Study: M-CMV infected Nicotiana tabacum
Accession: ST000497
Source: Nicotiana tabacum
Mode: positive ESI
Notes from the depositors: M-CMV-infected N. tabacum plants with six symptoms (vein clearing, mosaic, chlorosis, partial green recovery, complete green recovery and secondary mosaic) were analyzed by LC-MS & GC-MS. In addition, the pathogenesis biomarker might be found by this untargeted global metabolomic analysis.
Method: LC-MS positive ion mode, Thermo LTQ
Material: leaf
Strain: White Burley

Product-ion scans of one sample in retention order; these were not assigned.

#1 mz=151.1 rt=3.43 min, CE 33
<productMz>122.2 122.9 124.0 151.1</productMz>
<y>6 100 32 30</y>

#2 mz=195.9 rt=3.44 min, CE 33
<productMz>163.2 164.0 177.0 178.0 179.0 181.8</productMz>
<y>18 100 5 4 3 5</y>

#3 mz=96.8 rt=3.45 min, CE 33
<productMz>69.0 96.9</productMz>
<y>1 100</y>

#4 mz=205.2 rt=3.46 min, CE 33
<productMz>149.0 169.1 170.0 172.9 186.1 187.1 188.0</productMz>
<y>8 10 28 2 46 100 7</y>

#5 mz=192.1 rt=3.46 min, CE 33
<productMz>174.9</productMz>
<y>100</y>

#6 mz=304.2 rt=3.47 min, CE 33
<productMz>199.1 285.3 286.8</productMz>
<y>17 6 100</y>

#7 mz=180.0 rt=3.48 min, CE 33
<productMz>123.0 132.1 133.0 134.1 135.1 144.9 147.0 148.0 150.9 161.0 162.2 163.0</productMz>
<y>2 13 35 22 4 2 3 5 5 11 16 100</y>

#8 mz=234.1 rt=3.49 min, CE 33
<productMz>197.9 215.2 216.2 217.2</productMz>
<y>2 2 5 100</y>

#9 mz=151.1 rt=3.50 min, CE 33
<productMz>122.0 123.0 124.0 132.0 133.0 151.1</productMz>
<y>10 100 12 4 7 44</y>

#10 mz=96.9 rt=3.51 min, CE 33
<productMz>68.9 96.9</productMz>
<y>1 100</y>

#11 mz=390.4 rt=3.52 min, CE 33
<productMz>312.3 313.3 314.3 315.3 325.3 326.4 327.4 342.7 343.4 344.3 345.4 371.4 372.3 373.4</productMz>
<y>2 100 42 6 41 26 8 3 15 10 3 76 54 13</y>

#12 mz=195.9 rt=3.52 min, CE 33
<productMz>163.2 164.0 177.2 178.0 178.9 181.6</productMz>
<y>25 100 6 4 3 6</y>
